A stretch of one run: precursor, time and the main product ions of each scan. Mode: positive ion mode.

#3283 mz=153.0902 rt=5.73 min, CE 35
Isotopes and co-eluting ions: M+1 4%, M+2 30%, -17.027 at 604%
m/z	Int.
59.060	1.00

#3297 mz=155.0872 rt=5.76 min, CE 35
m/z	Int.
87.044	0.03
59.060	1.00

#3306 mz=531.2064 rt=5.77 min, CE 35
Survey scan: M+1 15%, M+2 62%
m/z	Int.
461.337	0.09
214.827	0.09
184.827	0.08
155.951	0.08
155.087	0.20
153.090	0.89
132.956	0.09
117.113	1.00

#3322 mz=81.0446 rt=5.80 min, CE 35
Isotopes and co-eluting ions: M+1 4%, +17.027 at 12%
m/z	Int.
69.926	0.55
54.034	1.00

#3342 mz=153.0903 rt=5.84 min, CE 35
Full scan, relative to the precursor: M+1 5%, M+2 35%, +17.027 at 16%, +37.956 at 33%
m/z	Int.
59.060	1.00

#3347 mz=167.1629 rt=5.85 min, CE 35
m/z	Int.
167.163	0.32
126.137	0.03
121.158	0.17
121.084	1.00
104.058	0.18

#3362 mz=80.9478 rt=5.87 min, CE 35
m/z	Int.
80.948	0.53
79.058	0.34
79.054	0.55
61.919	0.33
54.034	1.00
53.039	0.43

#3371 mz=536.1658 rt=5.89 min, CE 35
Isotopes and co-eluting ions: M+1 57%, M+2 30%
m/z	Int.
536.167	0.05
519.140	0.09
503.108	0.29
415.038	0.20
359.029	0.11
344.977	0.19
299.062	1.00
283.031	0.07
281.052	0.31
239.095	0.08
225.043	0.07
223.064	0.06
221.085	0.06
167.055	0.19
149.045	0.24
91.057	0.07
73.047	0.09

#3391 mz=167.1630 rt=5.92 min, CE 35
m/z	Int.
167.163	0.11
121.158	0.05
121.084	1.00
104.058	0.21
94.073	0.03

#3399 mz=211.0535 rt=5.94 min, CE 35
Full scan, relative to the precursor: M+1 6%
m/z	Int.
211.054	1.00
193.134	0.16
175.038	0.05
164.919	0.05
151.123	0.24
140.088	0.06
134.973	0.09
119.957	0.09

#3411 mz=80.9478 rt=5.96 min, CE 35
m/z	Int.
62.089	0.84
60.915	0.42
56.042	0.39
54.034	1.00
53.039	0.81

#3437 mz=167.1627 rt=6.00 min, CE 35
m/z	Int.
121.084	1.00
104.058	0.19

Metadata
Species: Homo sapiens
Instrument: Thermo Orbitrap Fusion Lumos Tribrid
Method: HILIC positive mode
Clinical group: leukemia
Material: pre-infusion CD19 CAR-T cells
Sample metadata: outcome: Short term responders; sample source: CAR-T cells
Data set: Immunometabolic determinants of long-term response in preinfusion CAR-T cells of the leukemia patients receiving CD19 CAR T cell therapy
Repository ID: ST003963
